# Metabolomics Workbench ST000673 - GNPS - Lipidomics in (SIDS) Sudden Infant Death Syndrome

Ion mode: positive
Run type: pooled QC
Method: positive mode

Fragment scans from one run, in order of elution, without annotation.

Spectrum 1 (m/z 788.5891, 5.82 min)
peak(184.073, 180); peak(603.534, 35); peak(647.503, 44); peak(730.536, 999); peak(788.585, 790).

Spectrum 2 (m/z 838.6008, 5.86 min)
peak(184.073, 108); peak(780.552, 999); peak(820.614, 21); peak(838.607, 284).

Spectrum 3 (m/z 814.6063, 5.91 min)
peak(184.073, 123); peak(629.538, 44); peak(756.552, 999); peak(814.603, 247).

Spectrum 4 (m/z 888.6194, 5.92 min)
peak(184.073, 116); peak(628.537, 40); peak(757.566, 35); peak(830.566, 999); peak(870.622, 32); peak(888.624, 395).

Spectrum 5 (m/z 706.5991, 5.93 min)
peak(125.000, 28); peak(184.074, 999); peak(185.077, 483); peak(186.078, 425); peak(187.081, 56); peak(688.573, 60); peak(703.575, 20).

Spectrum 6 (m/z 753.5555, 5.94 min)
peak(86.097, 13); peak(184.074, 399); peak(185.076, 16); peak(524.307, 11); peak(525.311, 8); peak(542.470, 10); peak(542.492, 65); peak(542.514, 9); peak(543.499, 77); peak(569.458, 9); peak(570.467, 26); peak(619.459, 24); peak(619.483, 38); peak(620.479, 52); peak(625.434, 12); peak(666.485, 125); peak(667.489, 97); peak(668.501, 21); peak(694.435, 41); peak(703.575, 289); peak(704.576, 256); peak(705.581, 52); peak(725.558, 422); peak(726.566, 375); peak(727.552, 69); peak(743.465, 73); peak(744.454, 64); peak(744.485, 26); peak(753.552, 999).

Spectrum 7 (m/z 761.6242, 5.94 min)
peak(184.074, 221); peak(703.575, 999).

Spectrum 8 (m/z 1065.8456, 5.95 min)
peak(184.073, 111); peak(542.493, 45); peak(666.483, 84); peak(703.569, 999); peak(704.577, 102); peak(725.556, 537); peak(726.565, 65); peak(1065.840, 288).

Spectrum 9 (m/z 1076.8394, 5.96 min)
peak(542.495, 58); peak(666.488, 162); peak(725.557, 999); peak(726.562, 125); peak(1076.835, 593).

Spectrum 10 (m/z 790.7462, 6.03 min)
peak(184.073, 414); peak(369.351, 887); peak(404.389, 284); peak(607.468, 276); peak(649.524, 84); peak(703.574, 163); peak(731.462, 307); peak(756.553, 55); peak(757.561, 63); peak(776.575, 22); peak(780.553, 175); peak(781.557, 180); peak(782.567, 999); peak(783.571, 183).

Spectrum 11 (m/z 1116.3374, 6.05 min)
peak(542.493, 81); peak(543.499, 21); peak(666.469, 23); peak(666.488, 140); peak(667.489, 23); peak(725.554, 989); peak(726.523, 24); peak(726.560, 87); peak(745.563, 41); peak(751.566, 25); peak(783.535, 25); peak(804.535, 143); peak(804.560, 169); peak(805.579, 25); peak(1116.325, 999).

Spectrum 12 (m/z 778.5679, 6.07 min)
peak(146.982, 70); peak(184.073, 351); peak(185.076, 55); peak(573.488, 142); peak(595.469, 829); peak(719.461, 999); peak(751.568, 43); peak(756.552, 227); peak(757.555, 227).

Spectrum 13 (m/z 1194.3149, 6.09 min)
peak(704.574, 11); peak(719.456, 15); peak(725.546, 55); peak(726.554, 44); peak(729.581, 19); peak(743.456, 55); peak(745.475, 74); peak(751.538, 8); peak(751.567, 50); peak(751.594, 16); peak(752.587, 28); peak(757.563, 16); peak(778.540, 142); peak(778.565, 8); peak(779.531, 57); peak(782.575, 32); peak(783.552, 24); peak(783.582, 20); peak(796.590, 16); peak(799.565, 20); peak(802.502, 8); peak(802.537, 94); peak(803.491, 12); peak(803.534, 16); peak(804.550, 381); peak(805.556, 81); peak(806.569, 12); peak(828.547, 78); peak(829.562, 33); peak(878.576, 8); peak(1117.721, 19); peak(1146.353, 15); peak(1163.289, 17); peak(1163.787, 44); peak(1190.505, 40); peak(1194.322, 999).

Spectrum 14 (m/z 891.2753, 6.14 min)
peak(59.063, 56); peak(184.070, 25); peak(185.072, 5); peak(613.555, 8); peak(614.557, 24); peak(707.527, 6); peak(804.539, 9); peak(804.562, 12); peak(808.587, 10); peak(832.581, 28); peak(833.588, 234); peak(874.573, 13); peak(891.276, 999).

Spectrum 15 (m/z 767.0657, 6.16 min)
peak(146.980, 44); peak(184.074, 802); peak(185.074, 51); peak(543.493, 62); peak(568.511, 62); peak(582.544, 48); peak(583.465, 68); peak(584.471, 99); peak(599.503, 58); peak(621.484, 76); peak(645.485, 66); peak(667.484, 46); peak(668.512, 67); peak(692.492, 308); peak(703.563, 55); peak(704.575, 76); peak(705.587, 386); peak(706.536, 47); peak(708.464, 146); peak(725.550, 84); peak(726.564, 138); peak(727.572, 521); peak(728.484, 43); peak(728.518, 51); peak(728.551, 82); peak(728.577, 85); peak(729.512, 56); peak(729.590, 738); peak(732.550, 50); peak(732.585, 46); peak(733.557, 174); peak(734.565, 59); peak(745.476, 126); peak(751.570, 999); peak(752.561, 100); peak(767.063, 626).

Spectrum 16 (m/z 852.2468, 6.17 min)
peak(184.073, 115); peak(223.065, 38); peak(266.995, 14); peak(281.054, 41); peak(282.057, 30); peak(283.054, 38); peak(341.020, 34); peak(342.025, 22); peak(343.030, 23); peak(355.067, 179); peak(356.067, 111); peak(357.069, 101); peak(371.104, 122); peak(372.100, 61); peak(373.095, 115); peak(429.100, 24); peak(430.086, 40); peak(431.089, 41); peak(445.121, 105); peak(446.116, 40); peak(447.104, 42); peak(447.120, 68); peak(503.105, 39); peak(504.112, 14); peak(505.091, 19); peak(575.471, 14); peak(628.854, 14); peak(653.547, 22); peak(794.568, 549); peak(804.540, 16); peak(807.577, 59); peak(808.575, 24); peak(817.176, 23); peak(817.206, 113); peak(834.587, 14); peak(852.250, 999).

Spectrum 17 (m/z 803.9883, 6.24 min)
peak(184.073, 682); peak(185.073, 93); peak(186.077, 26); peak(599.492, 77); peak(621.480, 253); peak(745.471, 209); peak(745.520, 44); peak(759.415, 23); peak(782.564, 924); peak(783.572, 999); peak(784.574, 540); peak(785.588, 50).

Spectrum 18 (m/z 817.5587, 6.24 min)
peak(184.074, 238); peak(645.481, 139); peak(646.491, 22); peak(759.578, 26); peak(769.474, 181); peak(770.480, 24); peak(806.569, 999); peak(807.567, 244); peak(808.578, 131); peak(809.584, 114); peak(810.591, 61); peak(811.598, 22).

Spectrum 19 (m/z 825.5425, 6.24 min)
peak(184.074, 63); peak(367.189, 9); peak(478.328, 128); peak(479.343, 13); peak(514.298, 10); peak(550.294, 7); peak(550.334, 132); peak(551.315, 5); peak(551.336, 5); peak(569.787, 11); peak(623.496, 41); peak(661.402, 23); peak(697.409, 47); peak(697.942, 12); peak(712.265, 18); peak(754.530, 31); peak(766.524, 45); peak(767.565, 43); peak(785.451, 12); peak(806.562, 112); peak(807.581, 46); peak(825.541, 999).

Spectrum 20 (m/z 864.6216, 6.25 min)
peak(184.073, 108); peak(806.568, 999); peak(864.620, 191).

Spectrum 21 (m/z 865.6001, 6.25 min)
peak(184.072, 113); peak(605.547, 57); peak(782.569, 83); peak(806.569, 89); peak(807.570, 999).

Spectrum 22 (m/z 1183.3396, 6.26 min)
peak(184.074, 309); peak(645.477, 76); peak(717.589, 360); peak(718.597, 249); peak(719.619, 80); peak(726.553, 27); peak(732.521, 54); peak(732.543, 108); peak(742.552, 54); peak(744.543, 136); peak(754.510, 27); peak(754.537, 474); peak(756.546, 82); peak(756.598, 55); peak(766.563, 184); peak(767.557, 46); peak(767.582, 55); peak(769.493, 28); peak(780.538, 84); peak(782.569, 999); peak(782.610, 46); peak(783.559, 335); peak(785.598, 84); peak(804.538, 490); peak(805.530, 189); peak(806.551, 750); peak(806.596, 57); peak(807.566, 85); peak(807.601, 57); peak(808.573, 340); peak(820.539, 200); peak(828.548, 823); peak(829.553, 335); peak(832.595, 115).

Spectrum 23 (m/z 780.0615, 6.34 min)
peak(146.982, 21); peak(184.073, 487); peak(185.076, 67); peak(575.502, 45); peak(597.484, 189); peak(721.476, 247); peak(758.568, 632); peak(759.572, 999); peak(760.575, 524); peak(761.584, 35).

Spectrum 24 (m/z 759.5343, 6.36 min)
peak(86.098, 46); peak(125.000, 108); peak(184.073, 999); peak(184.856, 38); peak(184.962, 60); peak(185.075, 386); peak(496.338, 30); peak(497.342, 42); peak(576.506, 26); peak(757.143, 159).

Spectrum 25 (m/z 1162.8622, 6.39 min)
peak(184.073, 134); peak(758.568, 999); peak(759.571, 486); peak(760.575, 61); peak(782.566, 29); peak(783.569, 32); peak(808.584, 501); peak(809.587, 299); peak(810.594, 25); peak(1162.863, 25).

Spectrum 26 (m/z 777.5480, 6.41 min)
peak(184.072, 21); peak(419.256, 8); peak(443.257, 8); peak(478.329, 99); peak(479.331, 6); peak(502.258, 6); peak(502.329, 125); peak(503.339, 9); peak(509.299, 5); peak(521.303, 5); peak(575.502, 56); peak(576.514, 8); peak(605.555, 11); peak(637.420, 12); peak(649.424, 46); peak(649.921, 11); peak(664.253, 7); peak(664.278, 7); peak(737.445, 25); peak(758.567, 35); peak(759.575, 8); peak(772.518, 7); peak(777.542, 999).

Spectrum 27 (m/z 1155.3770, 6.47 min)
peak(184.074, 85); peak(758.570, 999); peak(759.573, 905); peak(760.576, 294); peak(784.582, 41); peak(785.595, 26).

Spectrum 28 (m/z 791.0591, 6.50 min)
peak(125.000, 27); peak(184.073, 999); peak(185.075, 74); peak(478.330, 26); peak(502.329, 43); peak(503.327, 25); peak(504.342, 28); peak(550.324, 26); peak(605.553, 28); peak(606.554, 38); peak(649.518, 44); peak(650.519, 134); peak(758.571, 131); peak(759.591, 20); peak(782.570, 163); peak(783.563, 21); peak(791.052, 568).

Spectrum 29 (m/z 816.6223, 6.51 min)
peak(184.073, 166); peak(758.568, 999); peak(808.583, 50).

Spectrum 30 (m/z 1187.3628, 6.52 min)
peak(184.073, 147); peak(623.492, 28); peak(746.569, 56); peak(747.494, 89); peak(747.577, 21); peak(748.506, 30); peak(758.569, 385); peak(759.570, 178); peak(760.576, 23); peak(780.548, 173); peak(781.552, 127); peak(782.565, 256); peak(783.569, 57); peak(784.586, 872); peak(785.586, 242); peak(786.596, 51); peak(804.556, 36); peak(805.549, 44); peak(806.564, 999); peak(807.568, 330); peak(808.583, 654); peak(809.584, 173); peak(810.588, 59); peak(830.563, 141); peak(831.557, 97); peak(831.586, 56); peak(832.579, 103); peak(834.589, 23); peak(1187.353, 882).

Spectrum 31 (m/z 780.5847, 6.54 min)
peak(146.981, 82); peak(184.073, 945); peak(575.503, 180); peak(597.484, 764); peak(721.476, 983); peak(758.567, 999); peak(759.570, 919); peak(760.578, 51).

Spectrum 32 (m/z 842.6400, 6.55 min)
peak(184.073, 125); peak(759.571, 23); peak(784.584, 999); peak(842.634, 224).

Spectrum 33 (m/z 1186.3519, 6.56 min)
peak(184.074, 147); peak(623.504, 30); peak(721.480, 25); peak(746.573, 85); peak(747.499, 61); peak(758.571, 432); peak(759.577, 77); peak(760.565, 31); peak(771.476, 27); peak(772.574, 23); peak(780.549, 428); peak(781.554, 128); peak(782.559, 204); peak(783.566, 48); peak(784.580, 843); peak(785.587, 153); peak(786.575, 17); peak(786.593, 41); peak(796.578, 166); peak(804.549, 194); peak(805.540, 27); peak(806.567, 803); peak(807.572, 296); peak(807.625, 20); peak(808.584, 425); peak(809.584, 59); peak(830.572, 438); peak(831.561, 34); peak(1186.350, 999).

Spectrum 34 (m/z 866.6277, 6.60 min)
peak(184.073, 116); peak(808.581, 999); peak(866.631, 192).

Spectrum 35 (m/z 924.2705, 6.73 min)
peak(184.073, 6); peak(207.031, 18); peak(221.084, 12); peak(223.065, 23); peak(266.996, 25); peak(281.047, 66); peak(297.082, 20); peak(341.017, 77); peak(355.070, 240); peak(371.102, 243); peak(429.089, 210); peak(445.120, 158); peak(463.136, 9); peak(503.106, 42); peak(519.141, 26); peak(577.121, 19); peak(593.166, 10); peak(651.153, 17); peak(667.165, 27); peak(782.555, 8); peak(784.579, 11); peak(792.602, 14); peak(809.564, 15); peak(809.599, 7); peak(809.666, 19); peak(811.595, 13); peak(811.627, 6); peak(822.590, 7); peak(864.546, 19); peak(873.177, 12); peak(889.196, 9); peak(889.230, 137); peak(924.269, 999).

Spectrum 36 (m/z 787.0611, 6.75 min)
peak(124.998, 27); peak(184.073, 999); peak(185.076, 259); peak(186.077, 127); peak(766.570, 22); peak(768.589, 35); peak(772.586, 331); peak(773.592, 36); peak(784.584, 389); peak(787.059, 59).

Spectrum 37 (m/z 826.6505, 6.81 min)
peak(184.073, 222); peak(768.586, 999).

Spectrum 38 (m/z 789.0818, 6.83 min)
peak(124.998, 21); peak(146.980, 55); peak(184.072, 988); peak(185.075, 136); peak(186.074, 31); peak(445.274, 24); peak(478.320, 64); peak(504.350, 26); peak(505.336, 26); peak(505.357, 43); peak(578.516, 30); peak(599.502, 65); peak(600.500, 40); peak(600.514, 31); peak(633.515, 29); peak(723.471, 61); peak(723.497, 138); peak(724.461, 71); peak(724.482, 99); peak(757.484, 28); peak(757.518, 193); peak(758.499, 35); peak(758.521, 45); peak(760.545, 139); peak(760.584, 816); peak(761.584, 720); peak(762.580, 75); peak(762.596, 80); peak(762.626, 35); peak(766.603, 31); peak(782.562, 999); peak(783.567, 918); peak(783.597, 156); peak(784.550, 32); peak(784.562, 53); peak(785.592, 43).

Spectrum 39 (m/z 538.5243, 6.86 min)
peak(236.238, 169); peak(252.264, 69); peak(254.252, 23); peak(264.270, 614); peak(282.281, 138); peak(490.498, 44); peak(502.499, 77); peak(520.509, 999); peak(538.525, 144).

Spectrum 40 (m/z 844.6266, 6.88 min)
peak(184.073, 187); peak(185.078, 10); peak(760.581, 40); peak(761.588, 405); peak(786.596, 84); peak(834.574, 10); peak(834.606, 17); peak(835.607, 55); peak(836.584, 10); peak(836.618, 27); peak(837.606, 26); peak(844.618, 999).
